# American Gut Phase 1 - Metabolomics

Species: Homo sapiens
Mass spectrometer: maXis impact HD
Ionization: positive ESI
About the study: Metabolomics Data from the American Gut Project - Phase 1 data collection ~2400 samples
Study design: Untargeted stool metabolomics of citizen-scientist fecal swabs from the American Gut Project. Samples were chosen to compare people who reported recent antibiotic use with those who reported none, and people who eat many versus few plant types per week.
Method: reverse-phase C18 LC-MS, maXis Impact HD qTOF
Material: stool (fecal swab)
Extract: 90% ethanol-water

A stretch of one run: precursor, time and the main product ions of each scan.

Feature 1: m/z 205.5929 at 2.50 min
89.9592 (46)
104.0272 (55)
113.0394 (69)
114.9459 (78)
125.0343 (71)
125.9927 (41)
128.0564 (51)
135.0459 (53)
139.0364 (62)
139.0505 (138)
145.0166 (323)
146.0237 (37)
147.0502 (58)
148.0577 (64)
152.0622 (118)
156.0073 (44)
157.0215 (57)
159.1137 (48)
161.0651 (1000)
163.0306 (166)
164.0304 (49)
174.0719 (55)
176.1004 (37)
181.0382 (81)
183.0785 (889)
184.0800 (80)
189.0455 (277)
190.9971 (62)
191.0514 (53)
197.1335 (65)
202.9870 (49)
203.0180 (53)

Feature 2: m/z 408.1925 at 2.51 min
349.1846 (544)
350.1878 (69)
408.1924 (1000)

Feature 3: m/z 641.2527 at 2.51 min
89.0582 (227)
133.0854 (221)
156.0109 (144)
177.1129 (93)
221.1404 (46)
271.0315 (189)
371.1790 (30)
371.2278 (1000)
372.2305 (143)
373.2324 (49)

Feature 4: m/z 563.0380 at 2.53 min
157.0994 (31)
172.8283 (41)
203.0032 (35)
205.1152 (33)
235.0937 (33)
239.0326 (37)
245.0303 (37)
276.9342 (37)
290.0947 (35)
293.0135 (1000)
293.2178 (45)
294.0203 (62)
295.0121 (110)
311.0240 (55)
311.0960 (34)
356.1086 (33)
361.1078 (33)
363.0548 (34)
372.2059 (31)
372.6572 (35)
412.0807 (34)
447.8535 (33)
473.1600 (32)
481.2205 (54)
481.2595 (550)
482.2678 (86)
493.0544 (47)
518.4354 (36)

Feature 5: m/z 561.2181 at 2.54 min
150.0881 (65)
172.1222 (47)
176.1031 (57)
177.0772 (71)
179.0339 (51)
222.0862 (61)
245.1195 (67)
248.9228 (43)
280.1095 (43)
293.0110 (233)
294.0492 (61)
301.9684 (61)
308.0901 (49)
311.0165 (45)
315.0080 (53)
315.0604 (47)
323.0804 (49)
328.1606 (45)
348.0086 (57)
358.3764 (71)
360.8798 (57)
362.1943 (53)
388.1725 (49)
421.1466 (59)
432.3835 (67)
436.9788 (53)
443.1086 (95)
477.0577 (55)
479.7749 (51)
481.2651 (1000)
482.2628 (217)
488.1234 (53)
493.1205 (45)
532.1103 (59)
541.5849 (69)
559.1501 (47)

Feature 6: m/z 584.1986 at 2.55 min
87.0438 (322)
155.0720 (356)
157.0593 (356)
173.9085 (379)
177.1155 (287)
201.0186 (322)
213.1269 (368)
217.1149 (402)
219.0772 (310)
247.9210 (287)
261.1078 (276)
265.0435 (276)
269.1550 (287)
271.0681 (368)
312.1489 (437)
363.0243 (356)
383.1371 (540)
383.9735 (322)
385.1289 (333)
386.9604 (425)
399.0167 (391)
425.0837 (368)
427.9498 (322)
431.9991 (310)
455.2071 (322)
463.2602 (494)
468.0110 (368)
469.1378 (368)
479.2478 (322)
532.5909 (310)
551.6728 (299)
567.8079 (368)
568.2822 (287)
576.5875 (368)
581.1790 (287)
584.2023 (1000)

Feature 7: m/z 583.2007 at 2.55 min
125.9954 (102)
133.0871 (115)
135.0792 (60)
164.9881 (57)
175.0317 (57)
193.0675 (55)
203.1081 (55)
230.0899 (75)
235.0747 (72)
239.0860 (112)
243.0895 (55)
244.0808 (55)
250.0069 (55)
260.0087 (75)
285.1002 (55)
299.0346 (55)
371.1614 (130)
388.0883 (55)
406.9964 (55)
416.9378 (55)
419.2276 (70)
438.0349 (65)
451.4553 (70)
463.2257 (187)
464.2894 (75)
471.1573 (65)
481.2630 (115)
503.2766 (75)
517.6115 (70)
549.1839 (70)
561.0820 (80)
563.2111 (57)
580.9481 (67)
581.1901 (60)
581.2692 (90)
583.1959 (1000)

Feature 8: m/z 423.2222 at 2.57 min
134.0767 (50)
149.0530 (58)
172.0779 (60)
176.1082 (87)
199.0465 (79)
203.0594 (94)
208.9880 (48)
228.0323 (58)
240.1165 (55)
242.1730 (50)
246.0653 (89)
267.1106 (50)
277.2067 (58)
282.1026 (43)
292.1669 (75)
297.1078 (123)
319.1365 (53)
331.1359 (75)
332.9465 (50)
338.1879 (48)
344.0603 (58)
348.1478 (75)
357.2326 (55)
360.2127 (62)
362.0409 (58)
363.1600 (62)
369.2452 (72)
375.9602 (67)
377.0092 (50)
391.1827 (96)
396.8311 (43)
405.1581 (43)
405.2394 (50)
421.0693 (48)
421.1776 (356)
423.2238 (1000)

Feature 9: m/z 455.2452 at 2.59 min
81.0311 (54)
89.0563 (42)
100.0484 (46)
125.0576 (81)
177.1135 (50)
193.1144 (42)
198.0919 (48)
199.0974 (38)
205.1055 (56)
208.0822 (38)
220.1273 (33)
231.0640 (38)
234.9941 (44)
241.0224 (44)
243.0130 (48)
243.1290 (102)
254.1236 (56)
284.0362 (77)
293.1875 (33)
295.0519 (67)
298.1391 (42)
305.1493 (40)
311.1443 (35)
322.0784 (48)
323.1143 (48)
326.8745 (50)
338.0830 (35)
359.0266 (48)
363.1554 (42)
378.1365 (35)
403.0739 (42)
406.2435 (52)
452.2170 (499)
453.0290 (86)
453.2104 (1000)
455.2416 (136)

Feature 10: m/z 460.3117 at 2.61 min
89.0578 (105)
114.9757 (48)
133.0855 (181)
177.1133 (88)
183.9966 (27)
193.0721 (41)
205.0664 (34)
221.0498 (31)
227.1093 (44)
233.0099 (41)
255.0418 (41)
261.1233 (47)
268.1259 (52)
280.9558 (28)
293.1057 (52)
299.8302 (53)
318.1175 (40)
321.0110 (36)
337.9612 (32)
339.0973 (48)
344.1248 (28)
347.1339 (30)
353.1137 (27)
368.1867 (41)
371.2165 (49)
395.1032 (27)
411.9564 (30)
415.1888 (34)
415.2510 (550)
415.3171 (27)
416.2475 (54)
416.9836 (30)
425.2052 (41)
451.0240 (34)
458.2088 (30)
460.3111 (1000)

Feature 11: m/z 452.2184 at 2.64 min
393.2098 (549)
394.2138 (79)
452.2191 (1000)

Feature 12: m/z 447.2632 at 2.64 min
87.0423 (115)
89.0588 (263)
90.0601 (40)
103.0377 (595)
131.0701 (81)
133.0855 (344)
147.0644 (85)
175.0965 (31)
177.1116 (118)
191.0903 (48)
221.1350 (72)
235.1157 (120)
383.2212 (42)
393.2074 (249)
429.2334 (1000)
430.2370 (241)
431.2372 (40)
447.2656 (108)

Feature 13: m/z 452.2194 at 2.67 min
105.0721 (41)
158.0464 (53)
163.0476 (36)
191.1150 (47)
193.0602 (98)
197.0501 (37)
200.9812 (37)
218.0824 (41)
229.0367 (37)
254.2118 (48)
255.0045 (36)
291.9415 (52)
292.1095 (37)
313.9918 (39)
315.0663 (42)
315.1810 (47)
326.0798 (44)
334.2238 (56)
340.1363 (50)
342.9231 (45)
360.0694 (36)
360.0987 (75)
365.7860 (36)
390.0804 (37)
393.2103 (901)
394.2119 (98)
395.2135 (36)
415.1826 (53)
418.2633 (61)
432.2254 (44)
449.1517 (37)
452.2173 (1000)

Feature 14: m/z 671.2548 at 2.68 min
103.0376 (54)
141.0531 (64)
142.9385 (36)
183.1416 (46)
195.0574 (48)
226.1390 (78)
233.0668 (48)
236.0567 (60)
243.0284 (54)
251.1406 (42)
255.0802 (46)
260.0905 (36)
281.9267 (46)
306.0967 (38)
347.1710 (52)
371.1297 (48)
406.4582 (76)
431.0637 (54)
433.0582 (86)
472.7631 (58)
496.9773 (42)
527.1504 (40)
551.2057 (46)
551.3103 (118)
569.3100 (60)
570.3149 (112)
579.0802 (38)
586.1947 (74)
587.2186 (68)
588.3198 (40)
615.1475 (40)
657.4984 (62)
665.1948 (50)
669.2198 (100)
669.3115 (78)
671.2549 (1000)

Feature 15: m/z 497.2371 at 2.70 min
85.0263 (19)
89.0565 (18)
199.1058 (25)
257.0830 (23)
347.0872 (21)
495.2433 (551)
497.2354 (1000)

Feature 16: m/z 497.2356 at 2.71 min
495.2407 (393)
497.2362 (1000)

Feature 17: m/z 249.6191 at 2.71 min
124.9908 (43)
126.0485 (37)
139.0543 (70)
142.9983 (37)
145.0187 (151)
152.0592 (64)
161.0638 (358)
163.0280 (243)
174.0714 (43)
181.0396 (51)
183.0788 (273)
185.0722 (43)
189.0430 (262)
196.0862 (59)
205.0358 (50)
205.0919 (309)
207.0532 (369)
208.0610 (33)
218.1004 (69)
227.1038 (1000)
228.1020 (50)
233.0692 (332)
234.0758 (66)

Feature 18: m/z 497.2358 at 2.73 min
437.2351 (129)
495.2410 (1000)
497.2369 (361)

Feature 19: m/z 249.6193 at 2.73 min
89.0566 (60)
114.0679 (31)
117.0365 (41)
120.0535 (50)
129.0499 (32)
130.0420 (38)
131.0339 (37)
132.1008 (31)
139.0526 (133)
145.0175 (231)
147.0569 (45)
152.0603 (50)
161.0646 (386)
163.0277 (302)
171.0320 (31)
175.0782 (33)
181.0436 (34)
182.9921 (62)
183.0793 (183)
185.0709 (37)
188.9769 (46)
189.0445 (304)
196.0830 (81)
205.0916 (470)
207.0136 (34)
207.0537 (429)
207.0881 (49)
218.0991 (37)
224.8399 (52)
225.0665 (36)
227.1040 (1000)
228.1057 (79)
233.0707 (258)

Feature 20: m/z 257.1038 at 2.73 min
89.0578 (527)
131.0498 (158)
132.0365 (196)
133.0166 (255)
138.0305 (212)
146.0429 (272)
147.0375 (614)
148.8333 (158)
155.0482 (223)
160.0469 (549)
161.0664 (369)
163.0272 (288)
163.9998 (158)
174.0673 (239)
179.0024 (353)
181.0616 (163)
183.0761 (255)
187.0019 (163)
192.0053 (163)
197.0098 (174)
197.0671 (158)
202.9977 (179)
203.0759 (212)
204.0746 (1000)
205.0179 (315)
205.0959 (163)
222.0163 (190)
225.0817 (168)
226.0372 (158)
226.0879 (283)
227.1012 (272)
233.0627 (212)
248.0434 (277)
249.0403 (261)
250.0973 (212)
257.1057 (995)

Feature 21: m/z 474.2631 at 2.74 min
87.0420 (39)
89.0584 (494)
90.0610 (33)
103.0378 (128)
131.0694 (38)
133.0856 (502)
134.0876 (32)
147.0630 (42)
175.0954 (32)
177.1121 (232)
221.1385 (59)
265.1636 (36)
309.1912 (35)
415.2481 (35)
459.2805 (1000)
460.2820 (129)

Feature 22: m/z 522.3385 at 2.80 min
87.0430 (36)
89.0585 (478)
133.0854 (473)
177.1122 (202)
221.1382 (66)
265.1638 (46)
503.3064 (1000)
504.3104 (235)
505.3115 (50)
520.3325 (902)
522.3386 (59)

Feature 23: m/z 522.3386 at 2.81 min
89.0585 (500)
133.0852 (491)
134.0888 (34)
177.1118 (213)
221.1376 (63)
265.1631 (45)
309.1905 (36)
503.3065 (1000)
504.3099 (241)
505.3121 (48)
520.3329 (905)
522.3377 (49)

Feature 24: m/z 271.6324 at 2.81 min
89.0580 (85)
117.0370 (72)
133.0869 (39)
139.0524 (111)
145.0170 (233)
147.0403 (54)
148.0564 (68)
161.0634 (414)
163.0282 (312)
174.0728 (101)
177.0429 (53)
181.0326 (110)
183.0757 (287)
189.0441 (415)
195.8526 (49)
195.9637 (39)
196.0853 (221)
205.0368 (40)
205.0931 (95)
207.0538 (673)
218.0966 (66)
227.1045 (539)
233.0696 (460)
234.0711 (39)
240.1185 (49)
249.1182 (1000)
250.1181 (39)
251.0802 (527)
253.0866 (59)
264.9116 (39)

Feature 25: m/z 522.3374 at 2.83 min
87.0423 (53)
89.0585 (529)
90.0622 (31)
133.0850 (495)
134.0874 (33)
177.1124 (212)
221.1386 (79)
265.1655 (39)
309.1915 (30)
503.3061 (1000)
504.3093 (257)
505.3118 (65)
520.3328 (825)
522.3392 (55)

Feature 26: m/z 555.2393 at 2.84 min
145.0252 (46)
205.1214 (36)
216.9993 (39)
230.1146 (48)
233.0669 (50)
269.1517 (37)
321.1963 (37)
347.0605 (38)
357.6949 (33)
359.0981 (43)
362.1369 (32)
365.0456 (42)
427.1509 (33)
440.3280 (42)
489.1061 (39)
495.2576 (86)
497.1426 (33)
498.2009 (31)
522.3431 (31)
537.3308 (42)
553.0906 (35)
553.2468 (1000)
553.3688 (37)
555.2363 (572)

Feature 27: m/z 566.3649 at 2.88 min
87.0424 (38)
89.0586 (422)
133.0854 (407)
177.1121 (147)
221.1383 (45)
547.3327 (669)
548.3356 (161)
549.3378 (36)
564.3595 (1000)
566.3661 (68)

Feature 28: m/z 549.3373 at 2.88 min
87.0432 (82)
89.0583 (799)
90.0618 (47)
131.0701 (47)
133.0853 (1000)
134.0888 (63)
175.0973 (46)
177.1118 (495)
178.1161 (31)
221.1389 (160)
265.1642 (86)
283.1741 (32)
309.1900 (67)
327.2018 (31)
353.2169 (47)
459.2773 (49)
503.3084 (52)
547.3321 (958)
549.3382 (54)

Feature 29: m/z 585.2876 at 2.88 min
161.1217 (7)
293.1468 (11)
320.0972 (7)
453.3808 (7)
540.2643 (7)
583.2189 (7)
583.2939 (214)
585.2889 (1000)

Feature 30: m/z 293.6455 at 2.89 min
89.0605 (101)
139.0501 (54)
145.0159 (253)
152.0598 (82)
161.0650 (285)
163.0277 (285)
174.0705 (202)
177.1111 (51)
183.0779 (103)
189.0425 (355)
196.0867 (198)
205.0951 (87)
207.0521 (420)
218.0986 (225)
227.1023 (111)
233.0696 (370)
234.0745 (80)
240.1131 (96)
249.1172 (313)
251.0826 (353)
252.0895 (129)
259.0975 (50)
259.1888 (55)
261.2466 (47)
271.1299 (1000)
272.1335 (100)
277.0972 (289)
278.0976 (55)
285.1627 (65)

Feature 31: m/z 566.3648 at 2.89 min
87.0428 (34)
89.0583 (358)
133.0854 (387)
177.1117 (148)
221.1385 (46)
309.1917 (30)
547.3326 (633)
548.3359 (177)
549.3385 (39)
564.3595 (1000)
566.3644 (53)

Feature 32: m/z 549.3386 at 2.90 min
87.0425 (85)
89.0585 (862)
90.0625 (46)
131.0685 (45)
133.0851 (988)
134.0891 (58)
175.0965 (54)
177.1117 (576)
178.1152 (54)
221.1382 (196)
265.1631 (86)
309.1905 (64)
353.2169 (51)
397.2434 (33)
459.2812 (48)
503.3050 (60)
547.3326 (1000)
549.3395 (68)

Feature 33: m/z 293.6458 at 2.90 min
89.0589 (127)
111.0464 (50)
126.0454 (53)
139.0144 (51)
145.0186 (311)
152.0564 (80)
160.0578 (74)
161.0663 (299)
163.0267 (313)
164.0289 (47)
174.0730 (127)
175.0768 (50)
181.0383 (69)
183.0787 (112)
185.0745 (51)
188.1015 (50)
189.0441 (321)
190.0464 (62)
196.0849 (194)
205.0378 (61)
205.0900 (151)
207.0539 (484)
207.1111 (66)
218.1006 (168)
227.1044 (128)
233.0683 (341)
240.1137 (150)
241.1116 (53)
244.0612 (47)
249.1146 (294)
251.0780 (515)
252.0824 (59)
271.1310 (1000)
273.1334 (55)
277.0951 (510)
278.0996 (69)

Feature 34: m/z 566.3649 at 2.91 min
87.0436 (50)
89.0585 (396)
133.0854 (406)
177.1123 (131)
221.1373 (41)
547.3325 (704)
548.3340 (178)
549.3412 (48)
564.3593 (1000)
566.3638 (58)

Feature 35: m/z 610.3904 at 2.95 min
87.0436 (46)
89.0585 (325)
133.0855 (313)
177.1125 (132)
221.1391 (32)
591.3593 (480)
592.3624 (128)
593.3655 (33)
608.3860 (1000)
610.3900 (73)

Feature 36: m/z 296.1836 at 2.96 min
80.0525 (97)
89.0581 (1000)
102.0665 (216)
107.0660 (43)
111.0694 (55)
124.0807 (136)
133.0854 (860)
134.0855 (46)
146.0945 (67)
155.0994 (233)
168.1042 (56)
177.1102 (221)
221.1326 (42)
283.1759 (34)

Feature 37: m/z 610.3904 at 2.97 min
87.0422 (37)
89.0587 (300)
133.0853 (297)
177.1124 (109)
221.1380 (30)
591.3585 (396)
592.3625 (126)
593.3612 (36)
608.3848 (1000)
610.3911 (65)

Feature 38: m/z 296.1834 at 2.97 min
80.0531 (124)
89.0585 (1000)
90.0602 (57)
102.0659 (227)
111.0736 (43)
124.0811 (54)
133.0853 (593)
134.0880 (55)
146.0932 (121)
155.0974 (177)
164.1024 (37)
168.1088 (36)
177.1125 (261)
199.1240 (38)

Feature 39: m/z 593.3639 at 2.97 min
87.0427 (61)
89.0584 (608)
131.0695 (44)
133.0853 (794)
134.0896 (44)
175.0963 (41)
177.1117 (413)
178.1138 (34)
221.1377 (116)
265.1634 (83)
283.1754 (33)
309.1903 (65)
353.2165 (59)
397.2416 (30)
503.3028 (40)
547.3326 (42)
591.3578 (1000)
593.3633 (85)

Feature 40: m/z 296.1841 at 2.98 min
80.0537 (371)
87.0418 (97)
89.0582 (1000)
102.0673 (326)
111.0770 (34)
124.0808 (134)
131.0703 (61)
133.0844 (815)
134.0896 (86)
146.0930 (83)
155.0985 (228)
177.0875 (30)
177.1133 (231)
190.1196 (33)
199.1290 (68)
205.0188 (34)
219.1267 (33)
221.1373 (56)
252.1226 (30)
278.1390 (30)
283.1846 (36)
